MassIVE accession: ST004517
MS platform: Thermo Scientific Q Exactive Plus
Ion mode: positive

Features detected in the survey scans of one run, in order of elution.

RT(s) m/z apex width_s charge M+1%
663 498.9624 2.1e6 4 3 75
663 739.4261 2.0e6 5 2 81
663 552.9465 1.3e6 6 - -
663 552.7458 1.1e6 5 - -
663 553.1472 1.0e6 4 - -
663 553.3481 7.2e5 4 - -
663 487.6112 6.8e5 4 3 75
663 539.3277 6.0e5 7 - -
664 576.5662 3.5e6 4 - -
664 576.7670 2.5e6 4 - -
664 576.9676 1.7e6 4 - -
664 559.5396 1.5e6 4 - -
664 562.9449 1.4e6 4 - -
664 454.9363 1.3e6 4 3 62
664 563.1457 1.3e6 3 - -
664 566.3502 1.3e6 4 - -
664 562.7440 1.2e6 4 - -
664 573.3620 1.2e6 4 - -
664 569.7552 1.2e6 4 - -
664 559.3387 1.1e6 5 - -
664 573.1610 1.1e6 4 - -
664 566.1499 9.0e5 3 - -
664 702.3898 8.4e5 15 2 74
664 569.9560 7.9e5 4 - -
664 382.1541 7.9e5 4 - -
664 566.5508 7.8e5 6 - -
664 547.0934 7.8e5 4 - -
664 546.8422 7.6e5 3 2 86
664 559.9415 7.5e5 5 - -
664 442.3161 7.0e5 3 - -
664 563.3464 6.9e5 4 - -
664 576.3655 2.2e6 6 - -
664 673.3876 1.6e6 5 2 62
664 561.5513 1.2e6 5 - -
664 432.2414 1.1e6 4 - -
664 572.9590 1.1e6 6 - -
664 636.3504 1.1e6 7 - -
664 559.7405 1.0e6 5 - -
664 389.2681 8.1e5 7 - -
664 548.1305 7.2e5 3 - -
664 544.5246 6.3e5 3 - -
664 716.1993 6.1e5 5 - -
664 562.1541 6.0e5 5 - -
665 585.5722 4.6e6 3 - -
665 585.3716 4.0e6 4 - -
665 513.6378 4.0e6 3 3 81
665 585.1709 3.8e6 3 - -
665 589.3017 2.6e6 5 1 36
665 571.7499 2.1e6 4 - -
665 568.3448 2.1e6 4 - -
665 581.9663 2.0e6 4 - -
665 561.7519 1.9e6 6 - -
665 568.5458 1.9e6 4 1 51
665 585.7728 1.9e6 3 - -
665 575.1555 1.8e6 4 1 47
665 582.1670 1.8e6 5 - -
665 578.5607 1.7e6 4 - -
665 571.5481 1.5e6 5 - -
665 561.9529 1.5e6 4 - -
665 578.3600 1.2e6 5 - -
665 502.2868 1.1e6 4 3 64
665 507.9626 1.1e6 4 3 65
665 558.1002 1.1e6 4 - -
665 496.6114 9.8e5 4 3 56
665 90.8393 8.2e5 5 - -
665 727.4572 7.7e5 4 - -
665 570.9598 7.6e5 4 - -
665 582.3668 6.8e5 4 - -
665 697.6814 6.6e5 4 2 63
665 679.1631 6.3e5 3 - -
665 582.5661 6.3e5 6 - -
666 570.5571 3.0e6 4 - -
666 761.4392 2.7e6 4 2 98
666 556.9363 2.3e6 3 - -
666 594.5784 2.1e6 4 - -
666 570.7579 2.0e6 4 - -
666 568.1440 1.7e6 2 1 52
666 571.9509 1.6e6 4 - -
666 724.4029 1.6e6 5 2 68
666 575.3567 1.6e6 2 - -
666 567.1517 1.5e6 3 - -
666 581.7650 1.5e6 4 - -
666 574.9547 1.4e6 4 - -
666 578.7618 1.4e6 4 - -
666 570.3562 1.4e6 4 - -
666 568.7463 1.4e6 3 - -
666 566.9515 1.4e6 4 - -
666 557.8491 1.3e6 3 2 84
666 658.3638 1.3e6 6 2 79
666 563.7469 1.3e6 2 - -
666 567.3532 1.3e6 2 - -
666 584.5614 1.2e6 5 - -
666 587.7673 1.2e6 2 - -
666 553.7314 1.1e6 2 1 47
666 563.9473 1.0e6 2 - -
666 244.1907 1.0e6 4 - -
666 708.6872 1.0e6 3 - -
666 560.1412 9.5e5 4 - -
666 572.1517 9.4e5 3 - -
666 752.9262 9.0e5 4 2 87
666 226.1801 8.6e5 4 - -
666 708.4373 8.1e5 3 - -
666 555.5425 7.8e5 4 - -
666 560.5426 7.6e5 3 - -
666 466.1970 7.4e5 3 - -
666 557.1366 7.3e5 4 - -
666 715.8900 7.3e5 5 - -
666 700.9285 7.0e5 5 - -
667 468.3314 4.7e6 3 1 26
667 594.1767 4.4e6 3 - -
667 839.5632 4.2e6 5 1 47
667 90.9526 4.0e6 3 - -
667 594.3774 3.5e6 3 - -
667 580.5555 2.9e6 3 - -
667 695.4003 2.9e6 4 2 55
667 590.7712 2.7e6 3 - -
667 593.9760 2.7e6 3 - -
667 587.3663 2.3e6 3 - -
667 337.2523 2.2e6 4 1 30
667 583.9609 2.1e6 3 1 50
667 580.7559 2.1e6 3 - -
667 587.5667 2.1e6 3 1 60
667 452.3366 2.1e6 3 1 28
667 577.1500 2.0e6 3 1 28
667 579.5632 1.8e6 4 - -
667 576.9488 1.8e6 4 1 42
667 91.0541 1.8e6 3 - -
667 590.9722 1.7e6 3 - -
667 90.9510 1.7e6 3 - -
667 577.3505 1.7e6 3 - -
667 590.5709 1.7e6 3 - -
667 583.7602 1.6e6 3 - -
667 587.1658 1.6e6 3 - -
667 584.3621 1.6e6 2 - -
667 469.6115 1.5e6 6 3 76
667 105.0697 1.5e6 3 - -
667 431.2762 1.5e6 5 - -
667 241.1950 1.4e6 3 - -
667 562.5367 1.4e6 4 1 58
667 738.2123 1.4e6 3 - -
667 560.3422 1.2e6 4 1 38
667 575.9574 1.2e6 4 - -
667 572.3510 1.2e6 4 1 59
667 371.2578 1.2e6 4 - -
667 584.1616 1.1e6 3 - -
667 575.7567 1.1e6 5 - -
667 781.5607 1.1e6 3 - -
667 458.2608 1.0e6 4 - -
667 119.0853 1.0e6 4 - -
667 568.9467 1.0e6 4 - -
667 463.9362 1.0e6 4 3 47
667 565.5410 9.9e5 5 - -
667 572.5525 9.8e5 3 1 49
667 577.5519 9.0e5 4 - -
667 737.9604 8.8e5 3 2 133
667 553.5298 8.2e5 3 - -
667 145.1009 7.8e5 3 - -
667 686.8876 7.7e5 4 2 76
667 815.5660 7.7e5 3 - -
667 503.6223 7.4e5 5 - -
667 871.4993 7.4e5 4 - -
667 719.4430 7.2e5 3 2 84
667 454.3525 6.8e5 3 - -
667 504.2403 6.6e5 5 - -
667 107.0855 6.2e5 5 - -
667 603.1825 4.9e6 3 - -
667 528.3126 4.4e6 3 3 96
667 602.7809 3.9e6 3 - -
667 579.3621 3.3e6 4 - -
667 290.2688 2.9e6 3 - -
667 783.4523 2.9e6 3 2 70
667 599.5765 2.4e6 3 - -
667 596.1710 2.4e6 3 - -
667 579.1617 2.2e6 5 - -
667 589.3602 2.2e6 3 - -
667 585.7535 2.0e6 2 1 33
667 586.1558 1.9e6 2 - -
667 592.9668 1.8e6 2 - -
667 424.3054 1.7e6 4 - -
667 516.9620 1.7e6 3 3 64
667 568.8559 1.6e6 3 2 62
667 599.7777 1.6e6 3 - -
667 599.9776 1.6e6 2 - -
667 680.3766 1.6e6 6 2 53
667 592.7663 1.5e6 3 - -
667 592.5649 1.4e6 2 - -
667 522.6371 1.4e6 4 3 112
667 564.5475 1.4e6 3 - -
667 589.1593 1.3e6 2 - -
667 746.4155 1.3e6 6 2 65
667 569.1065 1.3e6 3 - -
667 599.3759 1.3e6 4 - -
667 511.2852 1.3e6 4 3 88
667 565.7412 1.2e6 3 - -
667 594.3116 1.2e6 4 - -
667 586.3581 1.1e6 3 - -
667 596.3721 1.1e6 4 - -
667 579.7640 1.1e6 5 - -
667 584.7624 1.1e6 4 - -
667 565.9418 1.0e6 3 - -
667 596.5720 9.8e5 2 - -
667 589.7621 9.7e5 3 - -
667 774.9391 9.4e5 2 - -
667 589.9620 8.6e5 4 - -
667 574.7472 8.3e5 3 - -
667 719.6945 8.1e5 3 - -
667 595.9699 8.1e5 3 - -
667 586.5574 8.1e5 6 - -
667 572.7531 8.0e5 3 - -
667 452.5849 7.8e5 5 - -
667 730.7000 7.2e5 3 - -
667 539.5816 6.9e5 4 - -
667 577.7520 6.6e5 6 - -
667 581.1573 6.2e5 4 - -
667 97.4246 6.0e5 3 - -
668 588.1675 2.3e6 4 - -
668 588.3683 2.2e6 4 - -
668 603.3831 2.0e6 3 - -
668 587.9667 1.9e6 4 - -
668 608.1805 8.9e5 3 - -
668 478.6111 8.6e5 5 3 74
668 581.3571 7.7e5 4 - -
668 459.5962 7.0e5 6 3 62
668 571.1401 6.9e5 3 - -
668 571.3448 6.5e5 4 - -
669 611.7871 3.4e6 3 - -
669 611.9878 3.2e6 3 - -
669 611.5861 2.3e6 3 - -
669 484.2868 2.1e6 5 3 68
669 612.1884 1.7e6 3 - -
669 596.9725 1.7e6 4 - -
669 598.1658 1.5e6 3 1 24
669 608.3817 1.5e6 4 - -
669 596.7719 1.3e6 4 - -
669 598.3659 1.3e6 3 - -
669 608.5830 1.2e6 3 - -
669 594.7596 1.2e6 3 - -
669 604.9763 1.1e6 4 - -
669 601.5712 1.0e6 3 1 50
669 598.5673 9.8e5 3 - -
669 594.9606 9.1e5 3 - -
669 579.8625 8.9e5 4 - -
669 597.9640 8.9e5 4 - -
669 601.7723 8.5e5 3 - -
669 605.1770 8.4e5 3 - -
669 472.9360 8.2e5 5 3 77
669 593.3666 7.5e5 4 - -
669 594.5588 7.1e5 4 - -
669 595.1640 7.1e5 4 - -
669 604.7753 6.9e5 2 - -
669 605.3781 6.0e5 3 - -
670 542.9882 4.4e6 3 3 76
670 620.7928 2.7e6 3 - -
670 620.5923 2.7e6 3 - -
670 898.5696 2.4e6 5 1 51
670 620.3917 1.9e6 4 - -
670 620.9940 1.7e6 2 - -
670 531.6374 1.5e6 4 3 84
670 537.3127 1.5e6 3 3 78
670 597.1737 1.3e6 4 - -
670 525.9617 1.3e6 4 3 89
670 610.3761 1.1e6 5 1 24
670 606.9708 9.7e5 3 1 39
670 613.9820 9.3e5 2 1 62
670 617.1870 9.2e5 3 - -
670 607.1717 8.9e5 2 - -
670 805.4655 8.6e5 5 2 99
670 613.7815 8.6e5 4 - -
670 606.7699 8.4e5 2 1 52
670 617.3883 7.6e5 4 - -
670 603.7662 7.5e5 3 - -
670 583.3523 7.4e5 4 - -
670 610.1757 7.3e5 2 - -
670 610.5777 7.0e5 3 - -
670 617.5888 6.8e5 3 - -
670 590.1625 6.7e5 4 1 46
670 598.7672 6.2e5 4 - -
670 616.9854 6.2e5 3 - -
670 593.5673 6.1e5 3 - -
670 598.9675 6.0e5 4 - -
671 629.3978 1.9e6 4 - -
671 629.5984 1.8e6 4 - -
671 605.7780 1.5e6 4 - -
671 605.9789 1.3e6 4 - -
671 629.1968 1.1e6 3 - -
671 605.5771 9.9e5 4 - -
671 357.2789 9.8e5 3 - -
671 590.8690 8.7e5 3 2 65
671 606.1798 8.5e5 3 - -
671 592.1569 8.1e5 3 - -
671 602.3750 7.7e5 4 - -
671 591.1198 7.4e5 4 - -
671 595.5621 6.9e5 3 - -
671 603.3637 6.8e5 3 - -
671 491.1543 6.5e5 3 - -
671 768.4288 6.4e5 6 2 61
671 557.6641 3.4e6 4 3 85
671 312.2169 2.7e6 4 - -
671 267.1592 2.5e6 4 1 14
671 498.9623 2.4e6 5 3 69
671 249.1486 2.3e6 4 - -
671 614.5833 1.3e6 4 - -
671 551.9884 1.3e6 4 3 81
671 262.2378 1.3e6 3 - -
671 546.3129 1.2e6 4 3 79
671 487.6116 9.9e5 4 3 69
671 614.7842 9.8e5 4 - -
671 493.2869 9.6e5 4 3 69
671 527.5036 9.3e5 3 - -
671 614.3825 9.0e5 5 - -
671 615.7761 8.9e5 3 - -
671 625.9917 8.4e5 3 - -
671 626.1932 8.2e5 3 - -
671 481.9360 8.1e5 4 3 56
671 619.1815 8.0e5 3 - -
671 285.1697 7.7e5 3 - -
671 611.1784 7.1e5 3 - -
671 622.5869 6.7e5 4 - -
671 590.9636 6.3e5 3 - -
672 534.8414 1.5e6 3 - -
672 638.2033 1.4e6 3 - -
672 638.4039 1.3e6 3 - -
672 623.3889 1.1e6 4 - -
672 314.2326 1.1e6 3 - -
672 540.6374 1.1e6 4 3 81
672 534.6743 9.8e5 3 3 111
672 638.0027 9.3e5 3 - -
672 623.5900 9.0e5 4 - -
672 623.1884 8.2e5 3 - -
672 474.2717 8.0e5 6 3 78
672 634.7979 7.9e5 3 - -
672 602.1267 6.9e5 3 - -
672 601.8757 6.4e5 3 - -
672 621.1755 6.3e5 3 - -
672 827.4788 6.0e5 3 2 79
673 358.2590 1.8e6 4 - -
673 542.1793 1.6e6 3 - -
673 542.3466 1.5e6 3 - -
673 647.0084 1.1e6 3 - -
673 502.2872 1.1e6 4 3 66
673 507.9628 9.8e5 4 - -
673 632.1942 9.0e5 4 - -
673 647.2092 8.9e5 3 - -
673 542.0123 8.6e5 2 - -
673 613.1334 6.2e5 3 - -
673 633.3874 6.2e5 3 - -
674 572.3392 3.1e6 4 3 89
674 513.6379 2.3e6 4 3 71
674 425.3109 1.5e6 12 - -
674 549.5172 1.4e6 3 3 55
674 549.3500 1.1e6 3 3 121
674 566.6641 9.8e5 5 3 114
674 560.9888 9.6e5 4 3 92
674 488.9471 8.9e5 6 3 70
674 555.3122 8.3e5 4 3 95
674 632.3950 7.1e5 4 - -
674 535.3278 6.6e5 2 2 42
674 496.6118 6.5e5 4 3 90
675 469.3524 1.7e6 3 - -
675 556.8549 1.4e6 3 - -
675 556.6877 8.4e5 3 3 138
675 640.9997 7.5e5 4 - -
675 649.8044 6.6e5 3 - -
675 641.1998 6.1e5 3 - -
675 664.6191 6.1e5 3 - -
675 442.3375 4.2e6 10 1 22
675 587.0150 3.2e6 3 3 87
675 528.3134 2.5e6 3 3 78
675 564.1928 1.9e6 3 - -
675 564.0253 1.0e6 3 3 164
675 503.6225 9.9e5 6 3 85
675 581.3393 9.8e5 4 3 104
675 575.6642 9.5e5 4 3 86
675 516.9625 9.0e5 5 3 87
675 569.9886 8.9e5 3 3 71
675 522.6381 8.2e5 4 3 92
675 561.3551 6.3e5 2 - -
675 650.0050 6.2e5 3 - -
676 571.5302 1.5e6 3 - -
676 571.6977 1.2e6 3 - -
676 557.3408 6.1e5 2 - -
677 601.6901 3.1e6 3 3 85
677 408.3109 2.4e6 4 - -
677 542.9886 2.3e6 4 3 88
677 506.2783 1.9e6 4 1 47
677 578.8681 1.5e6 3 - -
677 586.2055 1.4e6 2 - -
677 596.0149 1.2e6 3 3 81
677 518.2979 1.1e6 5 3 96
677 590.3394 1.0e6 3 3 85
677 537.3133 1.0e6 3 3 77
677 578.7001 8.9e5 3 3 144
677 586.0384 8.7e5 2 - -
677 584.6642 8.7e5 3 3 78
677 531.6380 8.7e5 3 3 77
677 525.9623 6.1e5 5 3 106
677 566.5228 6.1e5 3 3 65
678 616.3654 2.8e6 4 3 94
678 593.5437 1.2e6 2 - -
678 610.6903 1.0e6 4 3 95
